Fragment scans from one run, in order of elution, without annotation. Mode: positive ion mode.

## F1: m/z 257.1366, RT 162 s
93.059 369
95.088 375
99.048 418
100.023 460
102.103 339
105.036 291
106.036 351
114.066 394
116.074 315
123.045 266
128.104 502
132.103 406
150.998 297
153.095 327
159.096 272
163.071 999
164.136 387
166.068 291
179.108 303
181.126 478
183.127 418
184.154 363
187.161 285
192.108 327
215.033 612
216.039 309
221.077 303
221.090 309
233.047 733
234.048 363
235.055 327
238.082 339
239.051 357
241.078 351
241.104 285
253.193 303

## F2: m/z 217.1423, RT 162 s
95.084 333
105.036 144
142.968 46
144.100 42
145.099 121
154.124 193
157.075 186
157.098 131
165.096 281
167.061 121
169.088 114
171.099 278
177.046 153
178.992 232
179.984 111
181.102 114
181.121 398
182.129 108
189.080 131
197.024 193
198.086 189
198.139 251
198.189 121
199.106 118
201.082 163
215.008 121
217.144 999

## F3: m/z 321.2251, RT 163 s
79.051 46
97.106 110
107.084 109
111.075 55
119.088 31
125.019 34
125.058 35
125.096 286
126.099 106
143.107 999
144.108 76
147.043 37
149.126 32
155.019 34
155.034 30
160.096 43
161.069 30
161.115 392
162.118 83
163.077 31
179.106 34
181.089 40
188.070 33
193.005 29
196.987 45
200.085 31
209.128 30
231.003 30
237.100 43
242.089 40
273.091 37
298.986 30
299.117 34
304.127 47
319.065 46
319.143 36

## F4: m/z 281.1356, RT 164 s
95.084 58
105.075 63
107.011 75
111.051 67
125.101 48
126.103 62
149.137 67
150.063 55
151.077 49
167.064 49
168.109 56
169.127 57
177.058 52
181.089 47
183.048 56
183.100 65
183.130 63
185.091 51
191.109 54
197.010 61
207.869 48
209.082 61
211.100 51
221.112 85
235.190 59
245.124 66
246.136 51
247.093 64
247.241 93
262.145 50
263.133 50
263.219 53
265.145 270
265.241 62
279.117 58
281.137 999

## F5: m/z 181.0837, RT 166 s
93.860 12
97.065 17
105.034 31
110.042 21
114.032 11
119.084 15
123.030 12
125.094 15
127.045 11
135.069 13
135.101 13
137.027 13
158.984 9
159.971 10
163.024 20
164.065 11
164.091 26
165.093 33
181.083 999

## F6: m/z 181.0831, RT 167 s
107.053 45
163.074 44
163.114 9
165.093 42
181.085 999

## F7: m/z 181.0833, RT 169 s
95.081 18
97.022 46
117.078 41
121.107 60
123.038 59
131.005 46
154.065 47
159.979 57
162.083 30
165.066 86
165.090 36
169.008 38
181.083 999

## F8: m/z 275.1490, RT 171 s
99.010 210
101.101 207
116.073 175
121.101 182
128.073 78
128.123 232
135.064 146
149.084 246
152.078 178
155.095 193
172.131 132
173.095 257
182.153 171
184.141 164
189.114 439
191.017 200
198.011 111
210.185 193
210.992 182
217.193 89
222.079 185
226.080 139
228.165 143
239.112 221
239.130 232
243.065 189
246.055 75
247.074 114
247.183 121
256.168 139
257.146 999
258.139 500
258.171 250
259.124 382
259.154 150
273.169 410

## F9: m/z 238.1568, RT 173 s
95.052 90
97.104 66
99.078 42
105.031 27
109.059 55
112.088 74
115.075 23
117.096 94
122.070 152
123.048 33
128.100 61
131.062 74
142.045 55
144.069 30
147.050 57
161.060 41
163.074 381
169.014 44
175.091 89
181.083 68
193.092 48
194.123 32
196.998 34
200.127 79
201.038 60
208.113 55
219.103 125
219.140 63
219.218 73
221.118 41
234.969 63
238.155 999

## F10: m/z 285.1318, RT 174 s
121.099 38
129.094 27
133.074 21
137.011 20
147.081 23
157.112 23
161.072 24
165.056 28
169.131 21
170.081 23
184.144 28
197.033 31
205.174 21
211.075 22
215.040 21
215.104 39
221.083 21
226.144 45
239.163 20
244.065 21
247.239 42
248.246 34
259.074 29
265.108 31
265.137 28
267.035 23
267.157 118
267.268 24
268.111 25
269.173 25
278.087 20
283.116 119
283.148 115
283.194 24
283.215 21
285.130 999

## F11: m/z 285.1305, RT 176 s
95.045 135
99.049 155
99.065 145
105.077 171
114.069 191
115.062 161
117.061 161
125.060 155
129.089 150
139.119 143
168.145 184
175.054 209
178.064 143
187.107 155
189.044 138
195.078 171
198.080 161
203.069 153
207.107 268
210.091 209
211.094 191
225.114 163
230.143 145
233.107 158
245.132 150
248.211 150
253.180 150
265.137 161
266.141 168
266.260 229
267.126 199
267.155 148
268.158 181
283.069 138
283.114 999
283.166 196

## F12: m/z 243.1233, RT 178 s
83.077 228
93.069 196
99.021 157
101.007 215
101.063 193
105.031 190
106.042 145
113.064 206
119.076 209
135.080 183
143.089 157
161.082 199
161.101 305
169.075 199
171.065 170
179.096 167
180.077 196
183.069 145
183.096 186
184.123 161
189.095 366
197.116 370
204.991 148
207.080 177
207.105 212
207.134 263
209.117 164
209.148 222
210.157 151
221.057 167
224.037 186
224.109 199
225.077 180
225.113 999
225.149 170
226.145 356

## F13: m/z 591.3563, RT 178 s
89.060 267
102.095 138
129.056 153
133.072 191
133.085 223
157.087 145
163.136 151
175.096 223
177.113 646
193.097 136
199.094 156
221.140 134
239.146 188
241.086 164
267.159 254
268.154 145
279.161 182
283.173 166
291.120 140
293.072 160
293.166 134
299.051 153
311.110 149
315.107 169
337.110 237
351.168 219
353.199 162
365.106 285
365.152 151
380.128 145
397.254 175
401.200 151
403.168 142
427.263 158
589.242 149
591.351 999

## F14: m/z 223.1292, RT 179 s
93.067 15
99.001 16
99.037 15
99.084 17
105.028 15
109.067 19
123.083 13
141.094 21
144.065 13
147.103 11
161.050 15
163.123 17
165.095 12
165.126 18
173.129 30
179.051 14
183.036 15
187.079 22
187.096 18
189.047 12
189.058 17
189.090 25
189.121 16
191.122 9
195.107 14
204.110 12
205.077 50
205.121 34
207.134 38
219.938 15
220.087 12
223.132 999

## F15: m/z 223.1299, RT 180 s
97.064 12
108.939 40
121.110 44
123.077 44
128.123 65
135.098 103
136.119 50
142.074 21
145.066 42
161.100 36
162.034 55
175.026 46
177.131 25
178.164 24
184.169 35
187.067 52
189.081 48
189.134 38
190.124 33
195.141 44
197.110 27
206.105 35
206.135 40
207.099 41
207.135 65
208.007 43
209.154 45
214.096 13
215.019 30
217.077 53
223.131 999

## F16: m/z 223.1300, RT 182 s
111.086 111
112.992 71
121.097 89
123.016 129
123.084 150
138.134 39
163.134 81
165.071 69
165.134 47
185.047 84
204.135 74
206.117 94
206.150 77
207.094 98
207.132 155
223.127 999

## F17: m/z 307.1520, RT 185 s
97.098 33
118.052 24
129.058 32
129.947 24
133.094 25
135.073 27
139.109 31
148.096 37
163.073 33
166.058 73
168.058 25
171.118 24
185.146 30
186.015 28
187.126 29
193.071 29
207.113 43
209.145 32
214.015 30
219.152 35
234.120 53
244.161 34
253.162 24
253.185 35
255.157 27
263.074 31
263.121 34
265.150 34
272.782 46
277.090 27
288.141 25
291.158 39
305.108 83
305.138 214
305.211 29
307.154 999

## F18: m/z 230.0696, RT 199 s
87.072 96
100.995 80
105.032 999
106.036 459
109.097 70
125.056 118
149.019 104
149.043 170
149.060 369
149.128 168
150.060 415
151.080 76
151.103 106
153.115 88
160.989 317
163.009 96
163.023 68
166.089 110
169.124 235
171.115 68
175.161 116
178.979 120
178.999 100
195.111 104
195.134 126
197.007 323
207.034 98
211.095 66
211.141 181
212.060 76
212.101 492
213.112 181
215.020 457
225.062 154
228.174 58
230.069 455

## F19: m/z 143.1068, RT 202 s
83.086 224
97.101 484
98.108 138
107.084 276
125.038 72
125.097 999
143.109 977

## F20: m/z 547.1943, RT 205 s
233.077 129
283.066 24
284.119 68
305.136 22
335.193 26
336.195 20
337.105 999
338.108 204
339.090 26
365.145 22
545.267 20

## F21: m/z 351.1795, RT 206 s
95.082 72
114.062 56
121.033 65
130.076 55
137.054 48
149.059 78
172.131 61
173.096 96
177.093 52
203.132 50
209.070 51
209.111 47
212.073 60
235.090 198
236.092 101
250.156 60
260.203 48
261.185 51
275.203 59
286.215 51
289.050 56
291.147 55
293.133 280
297.100 50
307.129 89
315.175 49
331.151 88
333.129 80
334.218 55
335.151 48
335.210 56
349.090 78
349.133 119
349.164 329
349.196 220
351.183 999

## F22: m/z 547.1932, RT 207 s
233.079 137
234.085 30
277.103 52
335.190 29
337.103 999
337.196 22
338.109 257

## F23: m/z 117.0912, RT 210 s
89.062 140
117.092 999

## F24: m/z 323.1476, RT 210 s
121.069 129
128.069 95
139.100 109
150.088 122
179.062 134
179.088 108
179.116 97
187.029 115
195.174 139
198.099 99
205.104 117
206.065 97
209.118 115
223.137 136
233.081 104
239.077 125
250.127 143
258.070 125
268.062 118
273.102 109
277.105 212
285.149 109
289.196 141
293.173 122
299.087 146
303.073 101
303.115 120
304.178 152
305.126 115
305.171 215
310.097 99
317.092 300
321.100 106
321.127 113
321.162 240
323.148 999

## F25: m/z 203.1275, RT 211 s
85.061 320
93.069 406
95.085 289
97.068 208
97.103 406
97.868 167
98.104 233
111.115 502
121.105 218
139.063 314
139.098 269
140.124 416
150.098 330
157.117 350
167.080 314
167.109 147
169.102 188
175.000 264
185.052 254
185.117 999
186.113 401
189.199 183

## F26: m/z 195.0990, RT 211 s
82.988 67
107.086 92
113.095 83
124.075 45
125.080 26
135.115 24
149.063 72
159.058 68
159.115 41
167.100 58
177.055 118
177.101 46
177.125 194
189.045 52
190.990 63
195.097 999

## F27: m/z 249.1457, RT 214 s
92.106 17
96.857 23
99.084 21
110.976 22
125.096 9
131.088 31
164.967 17
171.049 16
171.126 17
189.050 16
193.041 33
206.139 10
207.112 15
213.073 17
213.149 14
220.080 18
221.062 13
229.070 19
230.141 33
231.125 23
233.073 17
233.152 17
249.145 999

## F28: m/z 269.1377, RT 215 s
91.055 132
95.057 96
97.067 98
109.098 109
110.072 103
137.093 150
139.112 119
141.056 138
151.068 192
153.041 127
155.038 90
167.104 92
168.063 116
169.012 129
169.053 476
170.057 715
173.095 190
177.088 94
182.154 114
183.049 92
190.246 163
209.159 94
219.145 89
220.109 92
229.018 127
229.219 107
245.046 112
245.111 96
247.074 157
250.152 92
251.134 165
251.161 127
251.198 125
253.140 195
267.158 273
269.138 999

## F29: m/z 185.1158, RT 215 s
84.071 59
85.033 180
98.068 77
100.041 87
121.093 75
123.086 65
125.093 53
127.113 90
139.119 43
163.111 64
166.098 118
167.109 99
167.136 107
168.111 107
169.119 58
170.046 44
181.095 71
185.113 999

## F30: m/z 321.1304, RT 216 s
111.039 54
120.076 53
123.044 68
125.089 46
155.109 41
162.135 34
169.116 36
173.121 36
175.095 30
183.095 44
188.147 49
193.059 41
201.083 31
205.089 47
213.169 79
221.077 49
227.085 38
244.105 41
259.059 32
262.091 44
265.058 33
265.143 58
269.153 36
277.187 49
287.095 31
287.200 43
301.130 54
303.165 54
303.198 33
304.152 86
304.194 37
317.101 41
319.150 52
319.182 57
319.237 36
321.129 999

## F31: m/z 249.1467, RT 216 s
95.003 91
100.078 75
105.067 64
111.066 70
166.984 21
182.043 17
183.075 69
190.974 47
191.117 61
203.102 46
213.159 68
215.023 46
230.139 61
231.043 51
233.111 66
249.144 999

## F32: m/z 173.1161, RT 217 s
93.062 486
94.073 580
95.085 999
97.990 290
108.088 188
109.104 368
110.107 243
113.099 983
119.085 486
125.104 157
126.095 215
137.064 153
137.091 443
146.975 247
152.018 282
157.019 157
157.845 71

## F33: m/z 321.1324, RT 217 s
79.054 213
85.022 186
113.135 201
123.043 498
135.063 245
148.053 209
149.067 312
150.061 257
151.077 237
159.084 205
160.992 190
164.078 245
171.085 182
177.094 229
181.119 205
207.096 209
207.142 284
213.032 190
221.088 233
227.158 170
237.088 241
252.091 178
259.078 253
261.179 284
266.112 190
288.085 190
303.110 241
304.273 178
305.139 190
305.170 560
305.220 217
319.102 336
319.126 438
319.192 205
319.215 280
321.137 999

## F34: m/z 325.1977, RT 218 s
99.080 186
106.078 182
137.102 171
139.082 245
141.090 139
146.071 159
155.070 159
163.079 240
167.071 146
177.093 162
180.104 150
206.055 144
213.188 168
229.153 231
241.150 166
243.147 139
247.152 157
249.160 139
250.146 189
257.149 249
265.254 198
277.136 171
277.189 157
283.267 166
289.131 153
289.185 303
291.138 191
291.198 391
305.174 211
306.155 141
307.186 137
308.159 157
309.212 184
323.142 182
323.190 323
325.195 999

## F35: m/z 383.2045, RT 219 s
93.065 128
95.093 153
111.071 120
123.043 107
126.062 118
161.062 134
167.077 162
171.112 132
172.114 118
195.076 107
195.102 136
203.118 107
203.146 118
209.033 136
222.999 105
229.070 171
239.138 116
249.078 141
255.186 139
265.148 127
275.102 132
279.121 193
283.121 152
289.164 112
321.180 107
331.190 123
337.128 107
338.238 107
349.209 107
351.201 127
363.175 162
365.201 218
366.204 123
381.188 739
381.261 114
383.201 999

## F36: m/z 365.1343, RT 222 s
79.054 12
113.094 18
117.095 23
143.128 12
159.095 12
164.112 19
165.131 15
175.133 39
179.147 13
183.139 17
195.100 20
201.108 17
203.050 19
211.104 12
214.120 12
222.116 12
225.112 20
235.082 15
235.215 13
243.098 22
243.182 14
251.088 31
263.197 12
275.192 13
280.168 14
291.169 12
293.204 36
329.174 13
329.211 13
347.181 21
363.076 15
363.103 20
363.191 67
363.230 14
363.250 13
365.133 999

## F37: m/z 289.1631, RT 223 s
87.028 277
95.091 311
123.057 593
125.099 469
127.070 301
131.087 502
145.107 291
161.119 253
166.094 244
167.079 368
170.031 459
170.103 291
175.106 359
177.172 249
181.111 282
184.100 445
184.134 249
185.088 282
185.107 330
185.126 588
193.113 249
193.152 277
203.125 373
227.064 272
235.169 253
241.212 306
247.087 277
249.107 359
253.152 469
255.161 425
270.206 263
271.124 908
271.148 540
273.185 999
277.102 301
287.181 349

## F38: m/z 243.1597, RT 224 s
81.072 178
93.071 277
95.077 174
99.045 224
105.071 142
109.064 245
113.080 171
113.099 203
119.052 295
119.081 135
123.083 245
127.103 185
131.095 149
143.077 146
143.093 142
146.108 164
151.104 167
153.116 135
167.127 128
170.112 238
173.121 420
177.131 167
191.142 871
200.202 213
201.189 181
203.136 135
209.153 999
210.153 160
224.122 242
224.168 299
225.109 359
225.146 263
226.175 711
227.126 164
229.076 132
237.077 153

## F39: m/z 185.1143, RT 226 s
79.091 62
95.085 61
97.103 50
113.096 51
119.085 69
123.074 57
124.086 87
151.112 101
157.105 74
163.113 47
164.115 57
165.128 67
166.106 52
166.139 75
167.103 42
167.142 46
174.016 59
181.137 44
185.116 999

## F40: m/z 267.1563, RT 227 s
95.082 129
125.029 126
125.090 99
134.034 71
138.097 68
139.030 81
141.127 67
149.095 145
151.156 75
155.089 73
165.081 71
167.072 71
183.095 75
187.118 70
189.161 94
191.113 77
203.042 90
207.139 67
208.111 78
211.976 77
215.115 67
221.061 68
221.207 93
223.137 160
229.055 93
233.114 108
239.149 108
240.096 105
249.140 291
251.078 73
251.128 157
251.214 126
261.109 64
265.142 67
265.198 89
267.155 999

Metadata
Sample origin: Homo sapiens
Instrument: maXis
Material: skin swab
Method: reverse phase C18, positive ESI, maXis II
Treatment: decomposition of donor body outdoors
Extract: 80% methanol
Clinical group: deceased
Study: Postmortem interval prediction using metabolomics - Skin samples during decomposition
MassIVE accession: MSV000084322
